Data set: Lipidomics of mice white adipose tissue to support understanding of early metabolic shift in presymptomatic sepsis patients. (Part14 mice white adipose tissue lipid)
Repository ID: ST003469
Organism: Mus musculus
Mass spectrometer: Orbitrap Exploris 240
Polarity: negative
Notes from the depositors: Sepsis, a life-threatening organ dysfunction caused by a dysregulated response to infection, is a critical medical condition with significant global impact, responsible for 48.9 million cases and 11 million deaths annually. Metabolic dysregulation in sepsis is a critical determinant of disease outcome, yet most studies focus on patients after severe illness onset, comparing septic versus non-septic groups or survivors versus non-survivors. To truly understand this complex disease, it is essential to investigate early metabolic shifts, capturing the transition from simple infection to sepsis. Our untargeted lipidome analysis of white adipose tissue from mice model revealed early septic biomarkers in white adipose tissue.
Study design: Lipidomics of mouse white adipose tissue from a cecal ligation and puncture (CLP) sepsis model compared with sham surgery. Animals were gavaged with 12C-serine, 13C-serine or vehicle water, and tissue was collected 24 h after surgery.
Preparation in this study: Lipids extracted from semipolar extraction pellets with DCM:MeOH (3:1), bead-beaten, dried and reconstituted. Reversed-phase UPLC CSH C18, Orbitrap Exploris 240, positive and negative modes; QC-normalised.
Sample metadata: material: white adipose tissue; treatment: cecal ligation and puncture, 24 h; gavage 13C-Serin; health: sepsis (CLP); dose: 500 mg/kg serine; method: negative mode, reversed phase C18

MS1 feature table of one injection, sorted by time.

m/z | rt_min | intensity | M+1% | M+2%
716.142 | 3.19 | 1.7e5 | - | -
446.845 | 3.19 | 1.7e5 | - | -
765.436 | 3.19 | 1.7e5 | - | -
761.437 | 3.19 | 1.6e5 | - | -
524.848 | 3.19 | 1.5e5 | 142 | -
945.772 | 3.19 | 1.4e5 | - | -
838.384 | 3.19 | 1.4e5 | - | -
1195.698 | 3.19 | 1.3e5 | - | -
650.153 | 3.19 | 1.3e5 | - | -
603.229 | 3.19 | 1.2e5 | - | -
708.427 | 3.20 | 7.1e5 | 38 | -
486.228 | 3.20 | 6.0e5 | 33 | -
466.171 | 3.20 | 5.1e5 | 23 | 53
646.427 | 3.20 | 3.4e5 | 60 | -
540.164 | 3.20 | 2.7e5 | - | -
688.369 | 3.20 | 2.6e5 | - | -
455.318 | 3.20 | 2.6e5 | - | -
415.228 | 3.20 | 2.1e5 | - | -
476.200 | 3.20 | 2.1e5 | - | -
608.151 | 3.20 | 1.6e5 | - | -
801.253 | 3.20 | 1.6e5 | - | -
426.171 | 3.20 | 1.5e5 | - | -
462.147 | 3.21 | 5.4e5 | - | -
662.423 | 3.21 | 4.0e5 | - | -
522.136 | 3.21 | 3.9e5 | 36 | -
502.101 | 3.21 | 3.9e5 | - | -
679.473 | 3.21 | 2.9e5 | 45 | -
440.094 | 3.21 | 2.8e5 | - | -
728.444 | 3.21 | 2.2e5 | - | -
602.134 | 3.21 | 2.2e5 | - | -
415.115 | 3.21 | 1.9e5 | - | -
417.150 | 3.21 | 1.5e5 | - | -
597.080 | 3.21 | 1.5e5 | - | -
516.147 | 3.21 | 1.4e5 | - | -
371.066 | 3.21 | 1.3e5 | - | -
248.960 | 3.21 | 1.2e5 | - | -
740.386 | 3.21 | 1.2e5 | - | -
486.159 | 3.22 | 4.4e5 | - | -
400.147 | 3.22 | 3.4e5 | 28 | 25
480.170 | 3.22 | 3.3e5 | - | -
504.098 | 3.22 | 2.7e5 | - | -
738.387 | 3.22 | 1.9e5 | - | -
299.026 | 3.22 | 1.7e5 | - | -
690.367 | 3.22 | 1.5e5 | - | -
505.172 | 3.23 | 1.3e5 | - | -
411.178 | 3.24 | 1.0e5 | - | -
567.088 | 3.26 | 6.5e5 | 53 | 34
463.095 | 3.26 | 4.0e5 | 42 | 34
593.122 | 3.26 | 3.7e5 | 39 | -
710.050 | 3.27 | 6.4e5 | 55 | 49
674.128 | 3.27 | 6.2e5 | 58 | 35
700.020 | 3.27 | 4.9e5 | 59 | 56
681.095 | 3.27 | 1.6e5 | - | -
682.096 | 3.27 | 1.5e5 | - | -
589.070 | 3.27 | 1.4e5 | - | -
659.999 | 3.28 | 6.7e5 | 53 | 98
598.130 | 3.28 | 5.3e5 | 50 | 34
575.107 | 3.28 | 4.5e5 | 29 | -
607.137 | 3.28 | 4.5e5 | 52 | -
410.176 | 3.28 | 3.8e5 | - | -
916.308 | 3.28 | 3.0e5 | 77 | 48
908.277 | 3.28 | 2.5e5 | 60 | -
491.090 | 3.28 | 2.5e5 | 48 | -
907.280 | 3.28 | 2.5e5 | - | -
663.995 | 3.28 | 2.1e5 | - | -
887.353 | 3.28 | 2.0e5 | 74 | -
730.039 | 3.28 | 1.7e5 | - | -
461.116 | 3.28 | 1.7e5 | - | -
668.033 | 3.28 | 1.5e5 | - | -
294.885 | 3.28 | 1.3e5 | - | -
722.008 | 3.28 | 1.2e5 | - | -
679.063 | 3.28 | 1.1e5 | - | -
748.044 | 3.28 | 1.1e5 | - | -
629.265 | 3.28 | 9.8e4 | - | -
649.129 | 3.29 | 6.2e5 | 63 | -
906.277 | 3.29 | 2.6e5 | - | -
720.011 | 3.29 | 1.5e5 | - | -
744.047 | 3.30 | 2.0e5 | 51 | 72
754.075 | 3.30 | 1.9e5 | 46 | -
627.267 | 3.30 | 1.1e5 | - | -
297.047 | 3.31 | 4.9e5 | - | -
595.100 | 3.31 | 2.5e5 | 58 | -
655.068 | 3.31 | 1.7e5 | 60 | -
645.130 | 3.31 | 1.6e5 | - | -
225.025 | 3.31 | 1.6e5 | - | -
298.047 | 3.31 | 1.3e5 | - | -
745.118 | 3.32 | 2.9e5 | 67 | 53
224.027 | 3.32 | 1.6e5 | - | -
478.134 | 3.34 | 8.1e5 | 24 | 53
210.950 | 3.34 | 7.1e5 | - | -
256.955 | 3.34 | 6.8e5 | - | -
225.897 | 3.34 | 5.7e5 | - | -
239.949 | 3.34 | 5.3e5 | 6 | 32
229.874 | 3.34 | 4.2e5 | - | -
502.137 | 3.34 | 3.8e5 | 30 | 57
377.272 | 3.34 | 3.4e5 | 23 | -
231.918 | 3.34 | 3.2e5 | - | -
488.163 | 3.34 | 3.1e5 | 23 | -
492.189 | 3.34 | 3.0e5 | - | -
498.192 | 3.34 | 2.6e5 | 25 | -
469.239 | 3.34 | 2.5e5 | 25 | -
207.976 | 3.34 | 2.5e5 | - | -
239.903 | 3.34 | 2.4e5 | - | -
491.359 | 3.34 | 2.4e5 | 33 | -
227.894 | 3.34 | 1.7e5 | - | -
502.216 | 3.34 | 1.6e5 | - | -
293.177 | 3.34 | 1.2e5 | - | -
407.189 | 3.34 | 1.2e5 | - | -
346.018 | 3.34 | 1.1e5 | - | -
576.863 | 3.34 | 1.1e5 | - | -
259.816 | 3.34 | 1.0e5 | - | -
204.974 | 3.34 | 1.0e5 | - | -
220.845 | 3.34 | 9.9e4 | - | -
731.065 | 3.35 | 8.3e5 | 61 | 50
221.842 | 3.35 | 8.0e5 | - | -
215.868 | 3.35 | 7.0e5 | - | -
221.025 | 3.35 | 6.2e5 | 5 | -
229.920 | 3.35 | 5.1e5 | - | -
217.866 | 3.35 | 5.0e5 | - | -
493.242 | 3.35 | 4.2e5 | 33 | -
472.099 | 3.35 | 3.8e5 | 20 | -
512.166 | 3.35 | 3.5e5 | 21 | 30
821.115 | 3.35 | 3.5e5 | 70 | 61
528.116 | 3.35 | 3.2e5 | 33 | 62
489.324 | 3.35 | 2.7e5 | 39 | -
519.221 | 3.35 | 2.7e5 | 33 | -
307.264 | 3.35 | 2.4e5 | - | -
255.822 | 3.35 | 2.3e5 | - | -
436.192 | 3.35 | 2.3e5 | 25 | -
257.819 | 3.35 | 2.3e5 | - | -
421.279 | 3.35 | 2.0e5 | - | -
803.105 | 3.35 | 2.0e5 | 73 | 55
375.274 | 3.35 | 1.9e5 | - | -
231.871 | 3.35 | 1.8e5 | - | -
494.183 | 3.35 | 1.6e5 | - | -
538.146 | 3.35 | 1.5e5 | - | -
223.839 | 3.35 | 1.4e5 | - | -
522.195 | 3.35 | 1.2e5 | - | -
764.403 | 3.35 | 1.1e5 | - | -
271.921 | 3.35 | 1.1e5 | - | -
217.850 | 3.35 | 1.0e5 | - | -
488.328 | 3.35 | 1.0e5 | - | -
641.107 | 3.37 | 7.3e5 | 56 | 45
743.101 | 3.37 | 1.2e5 | - | -
523.060 | 3.37 | 1.2e5 | - | -
785.092 | 3.38 | 5.1e5 | 63 | 39
707.076 | 3.38 | 2.4e5 | 64 | 74
734.097 | 3.38 | 1.8e5 | - | -
735.097 | 3.38 | 1.6e5 | 66 | -
492.109 | 3.38 | 1.5e5 | 28 | 85
730.084 | 3.38 | 1.0e5 | - | -
805.993 | 3.39 | 1.0e5 | 58 | 81
430.090 | 3.41 | 3.5e5 | 21 | 89
434.084 | 3.41 | 1.1e5 | - | -
416.074 | 3.43 | 1.8e5 | 20 | -
621.111 | 3.44 | 2.6e5 | 54 | 27
640.035 | 3.44 | 1.9e5 | 42 | 57
630.007 | 3.44 | 1.7e5 | 59 | 93
596.197 | 3.44 | 1.6e5 | - | -
670.028 | 3.44 | 1.3e5 | 53 | 68
598.194 | 3.44 | 1.1e5 | - | -
586.169 | 3.45 | 4.4e5 | 29 | 98
754.075 | 3.45 | 3.9e5 | 68 | -
590.163 | 3.45 | 1.7e5 | - | -
734.018 | 3.47 | 4.7e5 | 67 | -
956.261 | 3.47 | 1.3e5 | 72 | 74
806.038 | 3.47 | 9.9e4 | - | -
567.088 | 3.48 | 6.6e5 | 43 | 33
203.087 | 3.48 | 3.6e5 | - | -
1276.185 | 3.48 | 3.2e5 | 106 | 91
593.122 | 3.48 | 2.5e5 | 54 | 29
769.032 | 3.48 | 2.4e5 | 48 | 45
341.049 | 3.48 | 2.2e5 | - | -
759.004 | 3.48 | 2.0e5 | 44 | 95
984.289 | 3.48 | 1.8e5 | - | -
825.042 | 3.48 | 1.6e5 | - | -
770.107 | 3.48 | 1.5e5 | - | -
824.042 | 3.48 | 1.4e5 | - | -
814.012 | 3.48 | 1.4e5 | - | -
639.127 | 3.48 | 1.4e5 | 50 | -
589.070 | 3.48 | 1.3e5 | 51 | -
796.009 | 3.48 | 1.2e5 | 75 | 70
203.074 | 3.48 | 1.2e5 | - | -
959.260 | 3.48 | 1.0e5 | - | -
699.107 | 3.48 | 1.0e5 | 54 | -
683.135 | 3.48 | 9.9e4 | - | -
771.109 | 3.49 | 1.3e5 | 67 | -
729.995 | 3.49 | 1.1e5 | 45 | -
970.276 | 3.50 | 2.2e5 | 73 | 71
595.100 | 3.50 | 1.2e5 | - | -
313.968 | 3.50 | 1.2e5 | - | -
612.182 | 3.51 | 2.1e5 | 35 | 93
980.304 | 3.51 | 1.4e5 | 80 | 43
434.084 | 3.53 | 2.3e5 | 26 | -
398.176 | 3.53 | 2.0e5 | 24 | -
440.119 | 3.53 | 1.7e5 | 26 | 62
369.174 | 3.53 | 1.4e5 | - | -
785.092 | 3.54 | 5.8e5 | 67 | 45
770.016 | 3.54 | 5.1e5 | 64 | 43
707.076 | 3.54 | 4.9e5 | 66 | 81
759.987 | 3.54 | 4.6e5 | 66 | 93
717.105 | 3.54 | 3.5e5 | 66 | 51
741.063 | 3.54 | 2.6e5 | 62 | 52
711.072 | 3.54 | 1.4e5 | 36 | 26
734.096 | 3.54 | 1.2e5 | - | -
735.095 | 3.54 | 1.1e5 | 68 | -
797.961 | 3.55 | 1.4e5 | 47 | 44
263.889 | 3.55 | 1.1e5 | - | -
795.964 | 3.55 | 1.1e5 | 62 | -
299.002 | 3.56 | 1.8e5 | - | -
209.834 | 3.58 | 1.7e5 | - | -
418.071 | 3.58 | 1.6e5 | 17 | 34
444.106 | 3.58 | 1.0e5 | - | -
207.837 | 3.59 | 5.5e5 | - | -
205.840 | 3.59 | 5.2e5 | - | -
681.078 | 3.59 | 3.5e5 | 56 | 39
700.002 | 3.59 | 3.3e5 | 49 | 71
689.974 | 3.59 | 2.3e5 | 59 | 107
261.892 | 3.59 | 1.8e5 | - | -
710.031 | 3.60 | 1.1e5 | 54 | 34
456.106 | 3.63 | 6.9e5 | 22 | 95
460.099 | 3.64 | 2.1e5 | 17 | 9
466.134 | 3.64 | 1.7e5 | 23 | 80
303.939 | 3.70 | 1.3e5 | - | -
621.111 | 3.71 | 2.1e5 | - | -
640.036 | 3.71 | 1.8e5 | - | -
630.007 | 3.71 | 1.7e5 | 45 | 96
854.045 | 3.73 | 1.7e5 | - | -
831.044 | 3.74 | 5.3e5 | - | -
870.048 | 3.74 | 4.8e5 | 74 | -
824.060 | 3.74 | 3.9e5 | - | -
841.071 | 3.74 | 2.2e5 | - | -
888.052 | 3.74 | 1.7e5 | 73 | -
853.047 | 3.74 | 1.5e5 | - | -
804.138 | 3.75 | 4.7e5 | 40 | -
826.101 | 3.75 | 3.2e5 | 56 | -
867.129 | 3.75 | 2.7e5 | 71 | -
797.165 | 3.75 | 2.2e5 | 77 | -
851.123 | 3.75 | 2.0e5 | - | -
835.045 | 3.75 | 2.0e5 | - | -
431.104 | 3.75 | 1.8e5 | - | -
433.102 | 3.75 | 1.7e5 | - | -
203.087 | 3.76 | 7.6e5 | - | -
225.025 | 3.76 | 4.9e5 | - | -
709.169 | 3.76 | 3.6e5 | - | -
754.178 | 3.76 | 3.5e5 | - | -
783.097 | 3.76 | 3.3e5 | 76 | 51
763.157 | 3.76 | 3.2e5 | 59 | 61
710.171 | 3.76 | 2.9e5 | - | -
507.121 | 3.76 | 2.7e5 | - | -
813.103 | 3.76 | 2.7e5 | 48 | -
815.154 | 3.76 | 2.7e5 | 56 | -
773.143 | 3.76 | 2.4e5 | 66 | -
201.071 | 3.76 | 2.2e5 | - | -
1418.266 | 3.76 | 2.0e5 | 121 | -
790.176 | 3.76 | 1.8e5 | - | -
841.173 | 3.76 | 1.8e5 | 69 | -
1422.149 | 3.76 | 1.6e5 | - | -
855.048 | 3.76 | 1.3e5 | - | -
638.834 | 3.76 | 1.2e5 | - | -
873.046 | 3.76 | 1.1e5 | - | -
864.073 | 3.76 | 1.0e5 | - | -
868.050 | 3.77 | 7.1e5 | 57 | -
224.027 | 3.77 | 6.9e5 | - | -
447.064 | 3.77 | 4.6e5 | 31 | 29
816.070 | 3.77 | 4.6e5 | 62 | -
773.068 | 3.77 | 3.7e5 | 57 | 42
886.053 | 3.77 | 2.7e5 | 53 | -
759.171 | 3.77 | 2.5e5 | - | -
896.082 | 3.77 | 2.4e5 | 73 | -
825.062 | 3.77 | 2.3e5 | - | -
1481.244 | 3.77 | 1.9e5 | - | -
771.146 | 3.77 | 1.9e5 | 79 | -
865.502 | 3.77 | 1.7e5 | - | -
227.492 | 3.77 | 1.6e5 | - | -
852.046 | 3.77 | 1.4e5 | - | -
445.085 | 3.77 | 1.3e5 | - | -
816.029 | 3.77 | 1.3e5 | - | -
878.077 | 3.78 | 4.2e5 | 60 | -
849.123 | 3.78 | 3.1e5 | 53 | -
203.074 | 3.78 | 3.0e5 | - | -
843.147 | 3.78 | 2.1e5 | - | -
844.149 | 3.78 | 2.0e5 | 72 | -
842.071 | 3.78 | 1.5e5 | - | -
843.068 | 3.78 | 1.3e5 | - | -
910.094 | 3.78 | 1.2e5 | - | -
829.048 | 3.78 | 1.1e5 | - | -
655.158 | 3.78 | 1.1e5 | - | -
806.042 | 3.80 | 4.0e5 | 66 | -
872.045 | 3.80 | 2.4e5 | - | -
357.014 | 3.80 | 2.2e5 | - | -
1346.243 | 3.80 | 1.7e5 | 115 | 107
646.130 | 3.80 | 1.6e5 | - | -
869.127 | 3.80 | 1.1e5 | - | -
844.013 | 3.81 | 8.1e5 | 73 | -
832.045 | 3.81 | 4.4e5 | - | -
833.041 | 3.81 | 4.1e5 | 54 | -
443.247 | 3.81 | 2.2e5 | - | -
645.130 | 3.81 | 1.9e5 | - | -
647.128 | 3.81 | 1.7e5 | 46 | -
725.121 | 3.82 | 6.5e5 | 52 | 58
754.075 | 3.82 | 5.3e5 | 56 | 45
734.018 | 3.82 | 4.7e5 | 60 | 91
669.120 | 3.82 | 2.4e5 | 57 | 49
738.014 | 3.82 | 1.8e5 | - | -
578.141 | 3.83 | 3.1e5 | 47 | 49
568.112 | 3.83 | 2.5e5 | 44 | 81
559.216 | 3.83 | 1.7e5 | 46 | -
588.170 | 3.83 | 1.0e5 | - | -
784.068 | 3.89 | 5.1e5 | 63 | 47
774.039 | 3.89 | 3.6e5 | 72 | 83
755.114 | 3.89 | 2.2e5 | - | -
756.115 | 3.89 | 1.8e5 | - | -
757.114 | 3.89 | 1.4e5 | 39 | -
595.101 | 3.90 | 8.1e5 | 54 | 37
721.125 | 3.90 | 1.5e5 | 65 | 78
748.146 | 3.90 | 1.2e5 | 52 | 53
444.105 | 3.92 | 6.1e5 | 19 | 93
448.099 | 3.92 | 1.5e5 | 23 | -
418.071 | 3.92 | 1.4e5 | 20 | 31
456.131 | 3.92 | 1.1e5 | - | -
493.242 | 3.93 | 2.0e5 | - | -
416.074 | 3.93 | 1.2e5 | 20 | -
804.013 | 3.93 | 1.0e5 | 53 | 61
299.002 | 3.94 | 1.7e5 | - | -
502.138 | 3.95 | 1.7e5 | 33 | 66
492.109 | 3.95 | 1.1e5 | - | -
313.968 | 3.95 | 1.0e5 | - | -
341.049 | 3.96 | 2.0e5 | 12 | -
209.834 | 3.96 | 1.6e5 | - | -
303.939 | 3.96 | 1.2e5 | - | -
205.840 | 3.97 | 5.0e5 | - | -
207.837 | 3.97 | 4.5e5 | - | -
261.892 | 3.97 | 2.0e5 | - | -
717.125 | 3.97 | 1.8e5 | - | -
263.889 | 3.97 | 1.4e5 | - | -
839.990 | 3.97 | 1.2e5 | 62 | 101
783.113 | 3.97 | 1.0e5 | 58 | 39
210.950 | 3.98 | 3.7e5 | - | -
204.974 | 3.98 | 1.1e5 | - | -
574.147 | 3.99 | 6.1e5 | 32 | 11
593.159 | 3.99 | 1.8e5 | 47 | 81
944.494 | 4.00 | 3.3e5 | 53 | 53
571.285 | 4.00 | 2.5e5 | 37 | -
584.176 | 4.00 | 2.5e5 | 28 | -
578.186 | 4.00 | 1.3e5 | 31 | -
954.522 | 4.00 | 1.3e5 | 83 | 45
568.158 | 4.00 | 1.1e5 | - | -
603.187 | 4.00 | 1.1e5 | 52 | 40
590.210 | 4.01 | 7.5e5 | 38 | 34
715.125 | 4.01 | 4.4e5 | 59 | -
594.234 | 4.01 | 1.3e5 | 35 | -
600.239 | 4.01 | 1.1e5 | - | -
604.262 | 4.01 | 1.0e5 | - | -
718.125 | 4.01 | 9.9e4 | - | -
818.447 | 4.04 | 6.2e5 | 54 | 65
671.098 | 4.04 | 4.2e5 | 66 | 52
730.178 | 4.04 | 3.2e5 | - | -
731.177 | 4.04 | 2.8e5 | - | -
828.477 | 4.04 | 1.7e5 | 66 | 57
743.139 | 4.04 | 1.5e5 | 67 | 46
447.064 | 4.04 | 1.1e5 | - | -
226.966 | 4.04 | 1.0e5 | - | -
456.862 | 4.04 | 1.0e5 | - | -
803.105 | 4.05 | 6.7e5 | 70 | 58
239.060 | 4.05 | 6.4e5 | - | -
478.215 | 4.05 | 2.8e5 | 25 | 36
203.087 | 4.05 | 2.2e5 | - | -
611.167 | 4.05 | 1.5e5 | - | -
387.097 | 4.05 | 1.5e5 | 36 | 20
849.111 | 4.05 | 1.4e5 | 81 | 103
733.486 | 4.05 | 1.3e5 | 41 | -
672.138 | 4.05 | 1.2e5 | - | -
950.724 | 4.05 | 1.1e5 | - | -
514.145 | 4.05 | 1.1e5 | 34 | 43
679.154 | 4.05 | 1.1e5 | 41 | -
409.137 | 4.05 | 1.0e5 | - | -
371.901 | 4.05 | 1.0e5 | - | -
489.246 | 4.05 | 1.0e5 | - | -
468.186 | 4.06 | 8.0e5 | 24 | 64
383.189 | 4.06 | 7.0e5 | 31 | -
219.892 | 4.06 | 6.0e5 | - | -
731.066 | 4.06 | 5.7e5 | 65 | 54
402.163 | 4.06 | 5.4e5 | 29 | 34
221.889 | 4.06 | 5.2e5 | - | -
641.107 | 4.06 | 4.9e5 | 57 | 40
692.400 | 4.06 | 4.8e5 | 41 | 62
474.192 | 4.06 | 4.6e5 | 30 | -
229.921 | 4.06 | 4.5e5 | - | -
504.116 | 4.06 | 4.3e5 | 31 | 65
650.458 | 4.06 | 4.2e5 | 48 | 15
445.239 | 4.06 | 4.0e5 | 28 | -
505.051 | 4.06 | 3.5e5 | - | -
702.429 | 4.06 | 3.1e5 | 43 | 38
712.458 | 4.06 | 2.8e5 | 48 | -
683.504 | 4.06 | 2.7e5 | 49 | -
666.453 | 4.06 | 2.6e5 | 50 | -
667.141 | 4.06 | 2.4e5 | 57 | 35
223.886 | 4.06 | 2.2e5 | - | -
495.221 | 4.06 | 2.2e5 | 28 | -
